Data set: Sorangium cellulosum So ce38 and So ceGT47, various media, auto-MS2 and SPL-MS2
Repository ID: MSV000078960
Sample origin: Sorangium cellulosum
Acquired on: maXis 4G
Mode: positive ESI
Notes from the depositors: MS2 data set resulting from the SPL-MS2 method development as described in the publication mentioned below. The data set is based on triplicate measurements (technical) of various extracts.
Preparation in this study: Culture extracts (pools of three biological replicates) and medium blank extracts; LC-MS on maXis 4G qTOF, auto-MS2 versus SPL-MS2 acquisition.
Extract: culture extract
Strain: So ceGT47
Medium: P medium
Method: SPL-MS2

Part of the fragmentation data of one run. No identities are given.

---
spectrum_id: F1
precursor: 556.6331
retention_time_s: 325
mz_values: [330.2019, 199.1076, 233.1493, 331.2053, 312.1892, 199.1800, 171.1135, 245.1290, 443.2862, 228.1342, 234.1542, 211.1465, 227.1781, 229.1531, 284.1951, 244.1293, 326.2048, 294.1822, 197.1283, 363.1685, 330.2883, 512.3199, 217.1352, 233.1294, 200.1817, 213.1246, 263.1363, 299.2112, 392.2307, 409.2242, 298.1732]
intensity_values: [1000, 408, 215, 181, 172, 150, 105, 102, 98, 79, 75, 74, 71, 68, 67, 59, 59, 59, 57, 55, 54, 53, 49, 47, 46, 46, 46, 46, 45, 45, 44]

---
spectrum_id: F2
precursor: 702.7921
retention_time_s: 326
mz_values: [664.3275, 296.1237, 412.1960, 397.1703, 535.9952, 665.3289, 239.1030, 182.0807, 536.3283, 268.1654, 468.2058, 228.1337, 369.2128, 384.2013, 329.1809, 226.1178, 216.0974, 536.2782, 537.2751, 554.2924, 587.6686, 440.7555, 526.2934, 647.3276, 398.1723, 505.2701, 455.2625, 679.3518, 627.2899, 440.9998, 468.7469, 480.2786, 555.2927, 601.3333, 483.2543, 666.3254]
intensity_values: [1000, 467, 461, 413, 397, 394, 366, 364, 351, 342, 315, 298, 283, 279, 275, 237, 226, 186, 169, 163, 160, 149, 148, 148, 144, 143, 137, 135, 133, 130, 130, 130, 128, 124, 120, 118]

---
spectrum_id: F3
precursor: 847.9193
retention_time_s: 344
mz_values: [847.9131, 745.3806, 746.3839, 611.3184, 318.1795, 838.9073, 630.3530, 401.2177, 419.2271, 275.1341, 639.3121, 688.8261, 838.4090, 205.0974, 227.1757, 689.3265, 550.7936, 283.1417, 845.4376, 476.2465, 802.8875, 322.1392, 621.3010, 803.3914, 573.3331, 469.2089, 272.1601, 747.3845, 781.3860, 839.4054, 635.3206, 254.1475, 640.3146, 323.1385, 218.1150, 786.3887]
intensity_values: [1000, 394, 230, 179, 178, 151, 143, 136, 135, 134, 132, 123, 118, 106, 97, 97, 95, 94, 93, 92, 92, 90, 90, 89, 88, 87, 84, 84, 84, 82, 78, 77, 75, 74, 71, 70]

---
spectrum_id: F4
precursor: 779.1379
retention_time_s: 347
mz_values: [327.0992, 507.2600, 509.2616, 552.2582, 506.2544, 553.2639, 525.2713, 328.1028, 326.0931, 508.2611, 509.2032, 524.2632, 450.1896, 345.1094, 554.2650, 463.1986, 329.1018, 570.2711, 510.2668, 227.1761, 464.2010, 732.4199, 526.2736, 283.0871, 283.1093, 325.1035, 481.2081, 511.2570, 510.2043, 280.0867, 504.2533, 451.1992, 505.2655, 551.2628, 555.2657, 213.1205]
intensity_values: [1000, 744, 327, 309, 308, 260, 253, 208, 189, 172, 171, 152, 128, 127, 114, 113, 102, 96, 91, 89, 76, 70, 68, 67, 61, 55, 52, 49, 47, 46, 43, 43, 41, 40, 36, 36]

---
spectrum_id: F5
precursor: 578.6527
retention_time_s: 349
mz_values: [471.2853, 471.7874, 413.2018, 187.1441, 526.2859, 326.2057, 311.1276, 186.1235, 215.1382, 316.1495, 498.2901, 317.2189, 472.2895, 260.1956, 229.1189, 416.2854, 414.2052, 227.1757, 414.7419, 527.2891, 342.2028, 185.0926, 318.2185, 280.1654, 508.2732, 415.2386, 298.1774, 528.2983, 229.1552, 401.2395, 462.2788, 429.2339, 216.1438, 521.8066, 395.1926, 285.1909]
intensity_values: [1000, 678, 612, 318, 292, 279, 244, 220, 219, 214, 200, 187, 180, 141, 141, 122, 119, 109, 106, 100, 97, 89, 85, 83, 82, 80, 78, 77, 76, 75, 74, 73, 69, 68, 67, 66]

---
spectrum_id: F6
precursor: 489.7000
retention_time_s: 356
mz_values: [217.1363, 245.1298, 245.1857, 211.1439, 342.2373, 376.2224, 218.1402, 279.1698, 172.1163, 246.1342, 227.1745, 358.2123, 246.1913, 183.1498, 185.1650, 233.1638, 219.1322, 457.9899, 485.2882, 213.1574, 421.7318, 229.1559]
intensity_values: [1000, 561, 384, 228, 217, 184, 151, 127, 110, 106, 100, 94, 87, 82, 76, 72, 62, 60, 58, 53, 50, 48]

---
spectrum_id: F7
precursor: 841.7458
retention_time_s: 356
mz_values: [442.2643, 653.3359, 443.2679, 372.2031, 254.1496, 625.3418, 400.1953, 554.2659, 311.1700, 654.3447, 710.3581, 766.0771, 555.2753, 526.2780, 197.1273, 711.3555, 424.2550, 682.3621, 244.1083, 245.1308, 497.2493, 579.3189, 454.2479, 752.7560, 766.4139, 628.3485, 288.1897, 213.1234, 598.2898, 767.0768, 444.2703, 473.4077, 255.1489, 630.3450, 226.1573, 626.3428]
intensity_values: [1000, 178, 173, 105, 95, 85, 73, 63, 62, 61, 55, 54, 53, 45, 44, 42, 42, 42, 39, 39, 38, 38, 37, 37, 36, 35, 35, 34, 34, 34, 33, 33, 33, 32, 31, 31]

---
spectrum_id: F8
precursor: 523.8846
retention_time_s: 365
mz_values: [263.1386, 264.1422, 233.1654, 387.2122, 513.8047, 261.1562]
intensity_values: [1000, 181, 128, 83, 82, 81]

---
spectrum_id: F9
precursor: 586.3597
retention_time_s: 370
mz_values: [360.1943, 229.0996, 201.1063, 263.1414, 361.1971, 227.1744, 199.1808, 473.2751, 362.1938, 584.3259, 245.1278, 341.1451, 439.2493, 230.1054, 330.1889, 259.1189, 324.2253, 482.2678, 203.1012, 202.1072, 183.1478, 586.3599, 211.1426, 376.2245, 471.2874]
intensity_values: [1000, 605, 444, 318, 247, 131, 130, 92, 87, 75, 68, 59, 58, 57, 56, 55, 55, 55, 50, 49, 49, 48, 47, 46, 46]

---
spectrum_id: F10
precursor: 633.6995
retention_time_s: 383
mz_values: [242.1496, 355.2330, 327.2380, 279.1689, 440.3210, 356.2358, 243.1521, 468.3170, 227.1749, 171.1124, 328.2409, 310.2122, 469.3167, 199.1800, 284.1970, 441.3212, 214.1540, 197.1273, 423.2914, 280.1715, 392.2520, 615.3805, 185.1280, 357.2390, 244.1577, 327.2076, 298.2103, 389.2177, 311.2143]
intensity_values: [1000, 711, 573, 197, 160, 156, 156, 141, 113, 94, 90, 78, 78, 75, 64, 56, 52, 50, 46, 45, 41, 31, 30, 28, 26, 25, 24, 24, 21]

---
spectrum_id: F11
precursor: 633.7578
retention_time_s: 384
mz_values: [242.1500, 355.2330, 327.2383, 279.1697, 440.3218, 468.3180, 356.2366, 328.2408, 243.1521, 227.1747, 171.1130, 310.2118, 469.3202, 284.1963, 423.2941, 199.1802, 197.1275, 298.2113, 441.3253, 392.2546, 214.1550, 280.1731, 502.3008, 185.1275, 239.1747, 457.2769, 395.2996, 172.1168, 228.1777]
intensity_values: [1000, 791, 642, 209, 199, 198, 173, 141, 141, 133, 106, 66, 65, 63, 53, 53, 49, 44, 43, 42, 39, 28, 27, 25, 23, 20, 20, 20, 20]

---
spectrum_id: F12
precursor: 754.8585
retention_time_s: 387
mz_values: [284.1964, 363.1642, 227.1752, 528.2455, 403.2693, 510.2328, 306.1439, 736.3998, 199.1801, 267.1343, 471.2213, 589.3305, 416.1925, 324.1546, 345.1543, 453.2125, 529.2468, 375.2028, 641.3313, 205.0976, 488.2855, 561.3392, 285.1996, 262.1188, 460.2878, 458.2389, 431.2621, 472.2249, 571.3223, 737.4019, 623.3260, 572.3234, 177.1013, 318.1801, 511.2353, 325.1577]
intensity_values: [1000, 851, 761, 728, 694, 684, 581, 455, 450, 444, 383, 379, 377, 369, 342, 331, 291, 288, 275, 274, 260, 258, 253, 246, 245, 241, 225, 221, 218, 217, 215, 184, 176, 159, 156, 150]

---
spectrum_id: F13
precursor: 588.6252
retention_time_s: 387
mz_values: [362.2061, 245.1286, 217.1330, 265.1530, 363.2101, 227.1758, 246.1308, 475.2893, 199.1810, 211.1440, 218.1353, 358.2065, 324.2262, 376.2211, 364.2127, 229.1555, 528.2465, 344.1949, 263.1386, 266.1582, 183.1514, 363.1672, 362.3433, 213.1554]
intensity_values: [1000, 432, 389, 328, 274, 147, 99, 92, 77, 71, 66, 58, 56, 49, 48, 44, 44, 42, 41, 39, 37, 37, 36, 35]

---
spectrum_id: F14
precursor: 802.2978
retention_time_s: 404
mz_values: [241.1910, 325.1425, 242.1939, 565.3257, 343.1541, 312.1899, 326.1449, 506.4282, 425.2814, 529.2899, 519.3167, 763.3642, 574.3258, 430.2428, 487.2747, 643.8329, 684.3790, 707.8877, 711.3820]
intensity_values: [1000, 509, 227, 157, 117, 95, 92, 90, 83, 70, 63, 62, 58, 57, 57, 57, 57, 55, 55]

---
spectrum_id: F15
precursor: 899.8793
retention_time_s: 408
mz_values: [392.1794, 508.3458, 395.2637, 715.3996, 282.1803, 241.1915, 393.1804, 505.2636, 324.2286, 509.3503, 716.4014, 367.2697, 819.4418, 481.3673, 743.8827, 727.6370, 480.3539, 227.0996, 506.2688, 211.1433, 688.7125, 867.9205, 715.3353, 508.2994, 437.3094, 897.7829, 325.2314, 747.4025, 891.6879, 748.0799, 769.3721, 803.6342, 692.1163, 866.4115, 662.3764, 183.1488]
intensity_values: [1000, 702, 448, 371, 274, 269, 255, 250, 241, 200, 193, 128, 126, 118, 118, 109, 104, 103, 103, 101, 101, 99, 98, 97, 96, 96, 91, 88, 88, 87, 87, 86, 85, 85, 84, 83]

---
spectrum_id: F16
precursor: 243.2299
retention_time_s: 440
mz_values: [238.1330]
intensity_values: [1000]

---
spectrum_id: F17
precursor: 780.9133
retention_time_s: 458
mz_values: [355.2329, 242.1497, 327.2389, 468.3163, 502.3000, 440.3211, 615.3838, 261.1594, 356.2361, 313.1545, 389.2171, 426.2379, 469.3190, 616.3867, 328.2406, 233.1639, 587.3882, 503.3042, 243.1519, 441.3250, 457.2791, 474.3057, 423.2942, 227.1745, 570.3638, 284.1950, 344.1959, 298.2120, 390.2210, 588.3931, 310.2118, 374.2432, 357.2377, 314.1575, 318.1777, 397.2797]
intensity_values: [1000, 771, 551, 431, 309, 243, 213, 203, 193, 179, 142, 135, 124, 116, 116, 107, 97, 92, 87, 85, 85, 82, 68, 65, 64, 63, 58, 54, 53, 53, 49, 47, 42, 42, 42, 40]

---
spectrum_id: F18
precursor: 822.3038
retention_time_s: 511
mz_values: [293.0972, 293.1313, 585.2207, 236.1102, 567.2098, 294.1332, 586.2236, 398.1711, 568.2167, 294.0995, 380.1619, 237.1120, 530.1852, 311.1071, 569.2155, 188.0555, 587.2237, 275.0887, 506.1955, 603.2347, 332.1070, 295.1367, 512.1719, 480.1410, 549.2018, 776.4358]
intensity_values: [1000, 823, 737, 545, 368, 171, 163, 120, 116, 110, 108, 100, 100, 94, 80, 78, 76, 71, 69, 54, 50, 50, 48, 48, 44, 41]

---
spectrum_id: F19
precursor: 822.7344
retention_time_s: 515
mz_values: [293.0974, 293.1313, 585.2209, 236.1099, 567.2097, 586.2237, 311.1069, 294.1338, 380.1629, 568.2134, 294.0999, 237.1133, 398.1733, 603.2286, 530.1824, 587.2222, 506.1938, 188.0562, 295.1288, 512.1697, 232.0804, 275.0874, 332.1090, 524.2054, 312.1115, 399.1756, 604.2345, 569.2108, 588.2230, 531.1863, 238.1072, 507.1953, 549.1982, 362.1510, 543.2138]
intensity_values: [1000, 951, 830, 648, 463, 264, 243, 200, 164, 132, 126, 105, 103, 90, 84, 80, 77, 57, 53, 52, 48, 48, 43, 42, 37, 32, 30, 29, 27, 27, 26, 26, 25, 24, 23]

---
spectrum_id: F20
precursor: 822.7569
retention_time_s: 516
mz_values: [293.1312, 293.0970, 585.2206, 236.1107, 567.2094, 586.2213, 311.1073, 294.1339, 380.1613, 568.2129, 398.1727, 294.0992, 603.2302, 587.2235, 237.1140, 530.1794, 506.1920, 512.1705, 188.0549, 275.0862, 569.2100, 295.1274, 312.1124, 604.2327, 549.1981, 507.1958, 524.2037, 254.1229, 332.1071, 561.2009, 381.1632, 542.2186, 709.3669, 257.0774, 159.0652, 400.1722]
intensity_values: [1000, 975, 937, 578, 451, 301, 261, 176, 142, 120, 115, 112, 109, 97, 88, 83, 80, 75, 52, 42, 42, 41, 37, 35, 32, 28, 27, 25, 23, 22, 22, 22, 22, 21, 20, 20]

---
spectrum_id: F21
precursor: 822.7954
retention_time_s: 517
mz_values: [293.1310, 585.2205, 293.0971, 236.1103, 567.2094, 586.2233, 311.1067, 294.1335, 237.1124, 380.1618, 398.1737, 587.2220, 603.2329, 506.1934, 294.0983, 568.2169, 295.1299, 232.0815, 275.0881, 399.1780, 381.1700, 569.2112, 678.0380, 790.4403, 512.1747, 781.4206, 761.4355, 795.3882, 676.8470, 389.1689, 576.3025, 770.6695, 771.7569, 629.9042, 530.1777, 549.1943]
intensity_values: [1000, 865, 837, 578, 342, 299, 211, 207, 202, 125, 125, 116, 116, 112, 105, 89, 88, 79, 74, 66, 62, 62, 60, 60, 57, 57, 56, 55, 53, 51, 51, 51, 51, 50, 49, 49]

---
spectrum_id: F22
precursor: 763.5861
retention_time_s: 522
mz_values: [293.1309, 236.1098, 277.1024, 569.2267, 294.1336, 382.1792, 570.2280, 295.1137, 237.1124, 508.2120, 383.1809, 278.1045, 216.0868, 551.2167, 364.1674, 509.2127, 587.2311, 571.2239, 665.0977, 259.0923, 729.0493, 560.8190, 749.4099, 520.5408, 747.6882, 663.8508, 585.2725, 710.5207, 752.0107, 446.4377, 660.1095, 526.2253]
intensity_values: [1000, 751, 476, 424, 223, 172, 169, 109, 107, 88, 88, 74, 59, 50, 50, 49, 46, 38, 37, 36, 32, 31, 31, 30, 30, 29, 28, 28, 28, 27, 27, 25]

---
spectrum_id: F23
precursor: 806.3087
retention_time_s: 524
mz_values: [293.1309, 569.2260, 277.1027, 236.1097, 570.2287, 382.1779, 294.1343, 237.1119, 364.1685, 278.1055, 571.2228, 508.2084, 295.1147, 216.0852, 188.0557, 365.1689, 587.2367, 551.2193, 297.1248, 367.1150, 180.9671, 265.1331, 298.1297, 220.0802, 238.1126, 514.1883, 579.1026, 259.0920, 588.2388, 231.0948, 509.2106, 730.3935]
intensity_values: [1000, 470, 446, 437, 212, 187, 149, 137, 92, 90, 78, 70, 68, 50, 42, 38, 37, 29, 28, 28, 26, 25, 25, 24, 24, 24, 23, 23, 23, 21, 21, 21]

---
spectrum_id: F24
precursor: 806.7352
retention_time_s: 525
mz_values: [293.1313, 569.2260, 277.1023, 236.1099, 294.1338, 570.2274, 382.1781, 508.2108, 237.1126, 364.1674, 295.1151, 278.1050, 571.2280, 383.1794, 238.1062, 216.0861, 297.1266, 526.2196, 587.2385, 551.2132, 514.1848, 509.2137, 265.1375, 188.0545, 367.1110, 599.5939, 279.1064, 384.1732, 804.9426, 267.1174, 763.2978]
intensity_values: [1000, 615, 518, 494, 186, 174, 150, 120, 109, 105, 86, 79, 72, 58, 55, 53, 51, 48, 47, 46, 43, 36, 34, 27, 26, 24, 23, 21, 21, 20, 20]

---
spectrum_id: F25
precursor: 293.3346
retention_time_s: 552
mz_values: [236.1097, 237.1128, 265.1364, 208.1143, 238.1059]
intensity_values: [1000, 138, 108, 43, 32]

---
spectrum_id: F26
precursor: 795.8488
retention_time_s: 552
mz_values: [293.1320, 236.1106, 398.1738, 380.1630, 294.1343, 237.1136, 399.1765, 295.1295, 238.1072, 381.1655, 254.1204]
intensity_values: [1000, 805, 229, 191, 171, 132, 50, 43, 35, 33, 27]

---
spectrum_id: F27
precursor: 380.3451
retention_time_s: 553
mz_values: [236.1103, 293.1315, 237.1126, 294.1335, 238.1075]
intensity_values: [1000, 617, 173, 139, 44]

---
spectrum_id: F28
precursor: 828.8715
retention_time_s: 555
mz_values: [293.1312, 236.1100, 398.1733, 380.1629, 294.1341, 237.1128, 295.1273, 399.1758, 238.1081, 400.1776, 381.1667, 293.2235, 236.2278, 599.2335, 648.3702, 398.3379, 250.1243, 311.1120, 453.1628]
intensity_values: [1000, 774, 351, 297, 188, 104, 102, 80, 65, 47, 43, 29, 28, 28, 26, 25, 24, 23, 22]

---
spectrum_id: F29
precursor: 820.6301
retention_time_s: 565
mz_values: [307.1467, 583.2403, 277.1027, 250.1254, 396.1962, 584.2441, 308.1501, 522.2240, 378.1828, 295.1131, 309.1443, 585.2417, 586.2457, 397.1989, 278.1049, 251.1298, 601.2538, 188.0561, 527.2607, 252.1187, 746.8320, 803.9075, 740.4213, 279.1512, 431.1248, 795.1207, 789.7669, 666.6918, 523.2287, 638.9972, 641.1960, 459.8157, 491.3008, 636.6898, 756.7469, 544.7352]
intensity_values: [1000, 772, 522, 497, 228, 219, 189, 185, 169, 104, 88, 83, 77, 77, 75, 73, 68, 67, 67, 63, 58, 58, 57, 56, 56, 56, 56, 55, 54, 54, 54, 52, 51, 51, 49, 48]

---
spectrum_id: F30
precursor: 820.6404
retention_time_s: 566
mz_values: [307.1473, 583.2408, 250.1254, 277.1025, 308.1500, 584.2441, 396.1927, 522.2295, 585.2369, 251.1281, 378.1827, 309.1415, 601.2509, 188.0557, 295.1119, 216.0881, 514.1863, 602.2546, 278.1074, 252.1206, 746.4068, 783.7967, 726.6104, 429.2687, 611.9850, 523.2293, 743.4117, 617.7432, 777.6378, 397.1965, 622.0957, 679.3621, 408.2454, 496.1822, 808.6272, 701.4204]
intensity_values: [1000, 857, 709, 645, 278, 253, 170, 145, 133, 120, 110, 96, 91, 87, 86, 81, 75, 74, 70, 69, 69, 64, 62, 61, 59, 56, 55, 54, 54, 53, 53, 53, 52, 52, 52, 51]

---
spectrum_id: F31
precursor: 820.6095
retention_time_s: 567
mz_values: [307.1475, 250.1259, 583.2399, 277.1024, 584.2430, 308.1498, 396.1938, 295.1134, 378.1837, 522.2266, 585.2449, 216.0849, 662.9531, 251.1307, 601.2535, 309.1475, 523.2314, 793.0947, 421.7329, 707.5728, 505.6166, 565.2246, 797.7730, 638.3569, 704.0441, 730.3352, 547.2945, 481.2710, 715.2231, 809.6531, 696.3986, 768.6248, 565.3054, 796.4396, 514.1863, 720.3841]
intensity_values: [1000, 801, 653, 451, 329, 287, 188, 131, 125, 110, 94, 93, 89, 82, 78, 77, 73, 73, 73, 72, 71, 70, 69, 66, 66, 65, 64, 63, 63, 63, 62, 61, 59, 59, 57, 57]

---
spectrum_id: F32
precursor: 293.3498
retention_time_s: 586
mz_values: [236.1096, 237.1124, 265.1360, 238.1048, 208.1152, 152.0175]
intensity_values: [1000, 129, 109, 48, 42, 36]

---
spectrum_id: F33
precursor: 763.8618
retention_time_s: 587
mz_values: [236.1104, 293.1315, 382.1787, 294.1347, 237.1133, 238.1063, 383.1817, 295.1285, 254.1207, 384.1771]
intensity_values: [1000, 954, 325, 185, 132, 69, 62, 48, 43, 20]

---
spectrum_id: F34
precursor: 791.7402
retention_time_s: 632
mz_values: [307.1464, 250.1263, 396.1927, 251.1297, 308.1495, 259.1176, 397.1945, 241.1048, 268.1365, 387.3247, 398.1917, 252.1229, 309.1466, 155.0723, 700.3445]
intensity_values: [1000, 860, 553, 282, 207, 145, 132, 120, 107, 96, 75, 67, 66, 64, 49]

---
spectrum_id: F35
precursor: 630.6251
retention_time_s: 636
mz_values: [250.1256, 612.3337, 594.3221, 613.3348, 460.2153, 278.1203, 268.1355, 442.2040, 251.1273, 461.2189, 316.2866, 576.3126, 418.2013, 558.3030, 266.1241, 309.1838, 443.2092, 595.3344, 354.1825, 424.1942, 401.3399, 507.2892, 559.3077, 566.5792, 614.3373, 372.2019, 420.2103, 444.2106, 370.1830, 358.1841, 414.2113, 249.1155, 580.3062, 296.1315]
intensity_values: [1000, 865, 360, 341, 280, 261, 259, 238, 214, 172, 150, 140, 128, 124, 118, 116, 109, 106, 99, 91, 89, 86, 86, 86, 85, 82, 82, 82, 79, 78, 77, 75, 74, 73]

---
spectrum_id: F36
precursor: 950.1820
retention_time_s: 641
mz_values: [457.2941, 211.1695, 458.2956, 439.2826, 931.5910, 932.5929, 913.5783, 440.2863, 287.1639, 895.5740, 205.1582, 193.1584, 191.1436, 212.1720, 305.1740, 269.1512, 217.1217, 359.2195, 455.2778, 199.1490, 235.1480, 165.1276, 315.1960, 399.2547, 263.1288, 185.1340, 187.1481, 229.1233, 327.1937, 473.2870, 201.1631, 462.3154, 456.3091, 303.1588, 779.4702, 223.1461]
intensity_values: [1000, 610, 433, 411, 271, 234, 232, 223, 217, 202, 200, 182, 176, 170, 168, 165, 157, 154, 151, 149, 148, 145, 144, 140, 139, 135, 131, 121, 116, 116, 114, 114, 112, 110, 110, 109]

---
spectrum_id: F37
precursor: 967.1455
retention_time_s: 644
mz_values: [474.3217, 456.3107, 475.3250, 457.3137, 438.3001, 476.3263, 439.2997, 420.2887, 360.2161, 378.2261, 458.3161, 394.3095, 368.2942]
intensity_values: [1000, 542, 297, 174, 108, 51, 38, 31, 31, 30, 30, 22, 20]

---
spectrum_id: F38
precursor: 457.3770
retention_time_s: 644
mz_values: [438.2998, 439.2813, 360.2149, 171.1145, 353.2098, 440.3021, 183.1160, 368.2932, 211.1489, 210.1356, 216.1847, 297.1825, 235.1478, 350.2872, 378.2264, 420.2909, 394.3073, 440.2850, 224.1246, 350.2343, 206.1196, 225.1630]
intensity_values: [1000, 791, 535, 465, 449, 444, 380, 380, 347, 342, 342, 337, 326, 310, 305, 305, 289, 289, 283, 283, 278, 278]

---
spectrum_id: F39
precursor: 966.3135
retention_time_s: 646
mz_values: [474.3212, 456.3101, 475.3235, 457.3126, 438.2991, 476.3259, 378.2267, 439.3022, 458.3152, 360.2165, 332.2202, 350.2316, 420.2887, 368.2936, 394.3098]
intensity_values: [1000, 628, 324, 190, 124, 53, 43, 42, 40, 40, 33, 26, 25, 24, 22]

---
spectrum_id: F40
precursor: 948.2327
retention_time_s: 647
mz_values: [474.3198, 456.3092, 475.3235, 457.3146, 438.2965, 476.3225, 360.2150, 378.2276, 439.2961, 350.2255, 368.2931, 420.2887, 224.1280, 310.2464, 369.2070, 332.2234, 854.7234, 343.2053, 273.1484, 456.4049]
intensity_values: [1000, 510, 238, 194, 124, 70, 63, 35, 32, 31, 31, 30, 28, 27, 27, 24, 24, 24, 23, 23]
